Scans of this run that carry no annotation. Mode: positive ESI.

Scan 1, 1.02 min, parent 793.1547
# TALL, > 33 %
172.1330
# MEDIUM, 8–33 %
173.1364, 154.1225
# SHORT, ≤ 8 %
137.0951

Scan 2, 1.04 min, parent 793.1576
# TALL, > 33 %
172.1330
# MEDIUM, 8–33 %
173.1365, 154.1224
# SHORT, ≤ 8 %
137.0959

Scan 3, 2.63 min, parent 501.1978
# TALL, > 33 %
501.1975, 393.2089
# MEDIUM, 8–33 %
394.2143, 369.1191, 325.0918, 307.0830, 305.1608, 261.1305
# SHORT, ≤ 8 %
413.1479, 375.1995, 351.1091, 349.1819, 331.1719, 326.0909, 308.0852, 298.1227, 287.1508, 281.0701, 263.0593, 237.0419, 217.1011, 110.0713

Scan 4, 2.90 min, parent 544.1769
# TALL, > 33 %
403.0957, 138.0905
# MEDIUM, 8–33 %
407.0900, 405.0989, 404.0962, 390.0675, 385.0853, 372.0543, 124.0749
# SHORT, ≤ 8 %
544.1770, 408.0982, 391.0737, 343.0735, 340.0782, 312.0849, 308.0897, 213.1584, 168.0665, 156.0780, 139.0958, 136.0737, 86.0943

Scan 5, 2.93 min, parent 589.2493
# TALL, > 33 %
589.2480
# MEDIUM, 8–33 %
481.2642, 369.1254, 307.0811
# SHORT, ≤ 8 %
558.0131, 501.1989, 482.2626, 439.1632, 437.2361, 419.2318, 413.1464, 395.1335, 393.2165, 370.1264, 351.1089, 349.1819, 325.0929, 305.1607, 263.0527, 261.1300, 243.1275, 217.1008

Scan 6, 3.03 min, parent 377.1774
# TALL, > 33 %
377.1789
# MEDIUM, 8–33 %
136.0769, 129.1019, 120.0790
# SHORT, ≤ 8 %
155.0853

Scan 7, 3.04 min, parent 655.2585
# TALL, > 33 %
655.2574
# SHORT, ≤ 8 %
652.2322, 637.2800, 636.2777, 635.2762, 622.0266, 525.2967, 261.0858, 185.1681, 181.0214, 120.0819, 102.0526

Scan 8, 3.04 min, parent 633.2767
# TALL, > 33 %
633.2764
# MEDIUM, 8–33 %
525.2888, 307.0833
# SHORT, ≤ 8 %
526.2805, 501.1674, 481.2608, 439.1563, 437.2327, 413.1447, 395.1352, 375.2005, 369.1175, 352.1146, 351.1098, 349.1804, 287.1459, 237.0356, 153.0218, 110.0690, 84.0822

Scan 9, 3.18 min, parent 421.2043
# TALL, > 33 %
421.2050
# MEDIUM, 8–33 %
129.1026, 120.0801
# SHORT, ≤ 8 %
159.0998, 156.0095, 136.0754, 110.0719, 108.0446, 86.0973

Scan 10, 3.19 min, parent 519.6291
# TALL, > 33 %
177.1117, 133.0855, 89.0596
# MEDIUM, 8–33 %
503.3061
# SHORT, ≤ 8 %
504.3085, 265.1663, 221.1384, 175.0964, 134.0889, 131.0695, 90.0632, 87.0440

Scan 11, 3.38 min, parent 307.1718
# TALL, > 33 %
164.0702, 138.0907, 136.0751
# MEDIUM, 8–33 %
152.0693, 89.0607
# SHORT, ≤ 8 %
182.0796, 165.0744, 126.0895, 124.0756

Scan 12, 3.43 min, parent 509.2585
# TALL, > 33 %
509.2577
# MEDIUM, 8–33 %
136.0752, 129.1020, 120.0784, 86.0945, 84.0807
# SHORT, ≤ 8 %
202.0894, 201.1253, 187.1080, 183.1103, 110.0701

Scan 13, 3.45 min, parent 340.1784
# TALL, > 33 %
340.1778, 337.6714, 133.0860, 89.0592
# MEDIUM, 8–33 %
271.1522, 251.0840, 233.0675, 189.0465, 177.1128, 165.0734, 164.0710, 145.0174, 144.0789, 137.0791, 136.0747, 120.0467
# SHORT, ≤ 8 %
338.1810, 331.1769, 278.0971, 277.0991, 221.1350, 122.0653

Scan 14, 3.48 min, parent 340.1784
# TALL, > 33 %
340.1801, 323.1182, 168.0819, 136.0753, 89.0579
# MEDIUM, 8–33 %
177.1179, 174.0730, 165.0452, 133.0886, 122.0587, 102.0887

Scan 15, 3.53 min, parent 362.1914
# TALL, > 33 %
362.1914, 89.0591
# MEDIUM, 8–33 %
359.6839, 177.1124, 133.0855
# SHORT, ≤ 8 %
360.1819, 347.1729, 337.6707, 287.1530, 278.1010, 277.1008, 261.1288, 233.0687, 221.1367, 207.0536, 189.0427, 173.0802, 163.0276, 161.0637, 145.0147, 144.0785, 131.0701

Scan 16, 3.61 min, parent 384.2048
# TALL, > 33 %
384.2045
# MEDIUM, 8–33 %
177.1116, 133.0860, 89.0594
# SHORT, ≤ 8 %
381.6986, 381.1954, 368.1956, 347.1707, 331.1700, 259.1195, 233.0704, 227.1056, 221.1392, 217.1066, 207.0547, 199.0907, 189.0439, 175.1231, 173.0796, 145.0178, 144.0758, 134.0910

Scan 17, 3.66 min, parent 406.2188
# TALL, > 33 %
406.2180
# MEDIUM, 8–33 %
177.1127, 133.0860, 89.0597
# SHORT, ≤ 8 %
404.2132, 403.7113, 403.2076, 391.1985, 347.1663, 277.0965, 233.0698, 221.1393, 199.0932, 189.0439, 178.1146, 166.0901, 156.0106, 145.0190, 144.0760, 134.0891, 131.0703, 90.0627

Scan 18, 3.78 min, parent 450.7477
# TALL, > 33 %
450.7472
# MEDIUM, 8–33 %
177.1125, 133.0863, 89.0600
# SHORT, ≤ 8 %
448.2412, 447.7392, 419.2287, 331.1742, 233.0695, 221.1398, 199.0941, 178.1164, 166.0908, 144.0776, 134.0892, 131.0704, 122.0642, 90.0628

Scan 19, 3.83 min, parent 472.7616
# TALL, > 33 %
472.7609
# MEDIUM, 8–33 %
177.1125, 133.0862, 89.0600
# SHORT, ≤ 8 %
470.2535, 469.7517, 419.2250, 287.1487, 221.1389, 178.1158, 166.0898, 144.0779, 134.0899, 90.0634

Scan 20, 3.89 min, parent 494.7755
# TALL, > 33 %
494.7751
# MEDIUM, 8–33 %
177.1135, 133.0861, 89.0598
# SHORT, ≤ 8 %
492.2675, 491.7656, 221.1389, 166.0912, 144.0775

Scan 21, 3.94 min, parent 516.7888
# TALL, > 33 %
516.7887
# MEDIUM, 8–33 %
177.1133, 156.0122, 133.0864, 89.0602
# SHORT, ≤ 8 %
514.2836, 513.7840, 221.1394, 218.1550, 205.0963, 166.0896, 145.0670, 144.0778, 124.0814, 108.0460, 102.0677, 92.0507

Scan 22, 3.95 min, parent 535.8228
# TALL, > 33 %
177.1135, 144.0780, 133.0867, 89.0603
# MEDIUM, 8–33 %
221.1401, 188.1055, 166.0912, 134.0899, 124.0811, 102.0680
# SHORT, ≤ 8 %
479.2505, 375.2028, 287.1505, 265.1672, 210.1174, 199.0959, 178.1168, 155.1001, 131.0703, 122.0645, 90.0640, 87.0445

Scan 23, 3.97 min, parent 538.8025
# TALL, > 33 %
538.8022
# MEDIUM, 8–33 %
133.0867, 89.0603
# SHORT, ≤ 8 %
536.2975, 535.7928, 221.1406, 188.1044, 178.1161, 177.1133, 166.0909, 144.0777, 134.0906

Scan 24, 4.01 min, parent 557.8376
# TALL, > 33 %
177.1136, 144.0782, 133.0871, 89.0604
# MEDIUM, 8–33 %
381.2036, 221.1406, 188.1054, 166.0914, 124.0810
# SHORT, ≤ 8 %
479.2521, 380.1977, 265.1675, 199.0950, 178.1175, 175.0990, 156.0124, 155.1010, 134.0895, 131.0713, 102.0683, 87.0458, 84.0820

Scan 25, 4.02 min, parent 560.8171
# TALL, > 33 %
560.8170
# MEDIUM, 8–33 %
133.0870
# SHORT, ≤ 8 %
557.8085, 221.1425, 188.1052, 177.1149, 166.0917, 144.0779, 89.0609

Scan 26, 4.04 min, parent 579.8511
# TALL, > 33 %
177.1139, 144.0782, 133.0871, 89.0606
# MEDIUM, 8–33 %
577.2095, 221.1408, 188.1049, 166.0918, 124.0816
# SHORT, ≤ 8 %
431.1841, 309.1935, 265.1674, 210.1176, 178.1177, 175.0988, 155.1004, 146.0954, 134.0901, 131.0713, 122.0645, 102.0685, 87.0450

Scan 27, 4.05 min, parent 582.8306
# TALL, > 33 %
582.8307
# MEDIUM, 8–33 %
133.0872, 89.0604
# SHORT, ≤ 8 %
579.8202, 221.1404, 188.1051, 177.1142, 166.0919, 144.0782, 134.0899

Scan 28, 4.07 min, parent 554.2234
# TALL, > 33 %
156.0129
# MEDIUM, 8–33 %
381.2013, 380.1988, 279.1740, 277.1576, 261.1626, 260.1539, 259.1457, 218.1560, 145.0657, 108.0455, 84.0810
# SHORT, ≤ 8 %
434.1796, 416.1658, 262.1660, 224.0953, 188.0722, 158.0090, 157.0158, 147.0810, 136.0779, 92.0508

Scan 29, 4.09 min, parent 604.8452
# TALL, > 33 %
604.8444
# MEDIUM, 8–33 %
177.1148, 144.0780, 133.0871, 89.0608
# SHORT, ≤ 8 %
601.8351, 601.3419, 464.2240, 419.2310, 343.1702, 331.1773, 221.1403, 210.1189, 188.1058, 166.0913, 134.0901, 131.0711

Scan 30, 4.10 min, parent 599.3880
# TALL, > 33 %
177.1140, 144.0782, 133.0873, 89.0606
# MEDIUM, 8–33 %
221.1425, 198.0258, 188.1056, 166.0919, 124.0821
# SHORT, ≤ 8 %
569.3177, 283.1142, 265.1678, 261.1635, 210.1182, 178.1183, 175.0995, 155.1015, 146.0941, 134.0901, 131.0718, 102.0686, 87.0462

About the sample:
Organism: Homo sapiens
Mass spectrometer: maXis
Preparation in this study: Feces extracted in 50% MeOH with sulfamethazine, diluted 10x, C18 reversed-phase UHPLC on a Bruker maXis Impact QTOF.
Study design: Fecal samples from people with HIV who use opioids and methamphetamine were profiled by untargeted metabolomics. Each sample was run with and without a buffer, alongside blanks and standard mixes. The design mainly compares the two preparations.
Sample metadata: clinical group: HIV infection with opioid and methamphetamine addiction; material: feces; extract: 50% methanol; treatment: with buffer; method: C18 RP-UHPLC, Bruker maXis Impact
Study: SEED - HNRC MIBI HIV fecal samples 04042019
